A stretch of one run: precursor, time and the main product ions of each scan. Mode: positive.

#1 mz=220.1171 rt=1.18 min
data = {79.8708: 4, 90.0555: 15, 100.0367: 6, 142.0839: 7, 158.1610: 9, 163.0350: 7, 166.0875: 4, 178.9456: 6, 202.1060: 16, 203.0878: 15, 218.0998: 5, 220.1152: 100}

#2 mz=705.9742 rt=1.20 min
data = {227.9201: 7, 230.9242: 7, 292.8389: 7, 369.0018: 7, 418.8965: 5, 442.1732: 8, 482.1712: 11, 562.0024: 9, 566.0330: 7, 570.9733: 7, 597.1465: 6, 615.0224: 6, 619.9724: 6, 632.6749: 6, 643.9433: 5, 644.0173: 100, 645.0107: 7, 692.0121: 9}

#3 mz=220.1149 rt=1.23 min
data = {90.0538: 29, 99.9920: 6, 103.0790: 11, 140.9966: 7, 154.9405: 6, 156.9947: 10, 177.0138: 6, 180.0259: 7, 184.0956: 9, 196.9165: 10, 198.0357: 7, 202.0965: 6, 220.1172: 100}

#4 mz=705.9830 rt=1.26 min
data = {214.9960: 5, 352.9380: 5, 415.9615: 5, 416.7256: 6, 459.8639: 4, 534.6395: 8, 572.5192: 7, 580.9930: 8, 581.9991: 13, 615.6318: 5, 617.7446: 4, 622.0196: 5, 622.6321: 4, 625.7986: 5, 631.0314: 4, 635.8794: 4, 644.0126: 100, 644.9789: 4, 645.0258: 21, 659.9874: 5, 669.9941: 6, 705.9818: 12}

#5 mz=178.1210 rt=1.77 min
data = {107.9923: 4, 119.0471: 19, 131.0020: 10, 131.9993: 10, 138.9883: 4, 141.9572: 7, 150.0099: 5, 155.9742: 4, 178.1214: 100}

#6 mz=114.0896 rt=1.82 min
data = {90.9461: 14, 100.9467: 3, 114.0906: 100}

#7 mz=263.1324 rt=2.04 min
data = {261.1288: 100, 263.1339: 29}

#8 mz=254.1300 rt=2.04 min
data = {87.0460: 8, 89.0586: 59, 103.0369: 50, 104.0414: 5, 121.0838: 18, 133.0846: 68, 134.0874: 5, 147.0647: 15, 152.0933: 4, 163.0935: 5, 175.0973: 5, 177.1082: 5, 195.1196: 7, 199.0443: 4, 207.1193: 24, 216.9696: 4, 235.1115: 6, 236.1201: 6, 239.1466: 100}

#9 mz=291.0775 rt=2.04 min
data = {177.0471: 6, 225.8636: 7, 231.0152: 8, 231.0935: 8, 242.9268: 5, 272.9383: 6, 289.0887: 100}

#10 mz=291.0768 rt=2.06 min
data = {85.1006: 6, 87.0409: 4, 136.0503: 7, 152.1512: 5, 158.9675: 5, 160.0328: 6, 173.9599: 5, 177.0413: 5, 177.9048: 5, 199.9722: 5, 220.9326: 4, 221.0698: 6, 233.0435: 7, 247.1020: 5, 250.9312: 6, 273.0768: 5, 273.8584: 5, 288.9954: 7, 289.0885: 100, 289.1567: 5, 289.2137: 4, 291.0764: 49}

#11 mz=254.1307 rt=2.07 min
data = {87.0416: 8, 89.0582: 62, 103.0387: 50, 121.0869: 8, 131.0684: 23, 133.0841: 57, 147.0609: 7, 151.0934: 9, 177.1109: 17, 207.1223: 34, 235.1164: 11, 239.1481: 100, 254.1301: 5}

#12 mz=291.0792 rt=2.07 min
data = {87.9952: 8, 133.0125: 6, 177.0427: 6, 209.9499: 10, 215.0873: 6, 221.9654: 6, 222.0739: 6, 231.0832: 11, 232.0921: 7, 247.9805: 7, 254.1194: 5, 265.0936: 7, 289.0327: 17, 289.0896: 100, 291.0776: 62}

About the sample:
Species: Homo sapiens
MS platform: maXis impact HD
Extract: 90% ethanol-water
Method: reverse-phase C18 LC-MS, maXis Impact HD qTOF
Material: stool (fecal swab)
Project: American Gut Phase 1 - Metabolomics
Tags: human, stool, fecal, metabolome
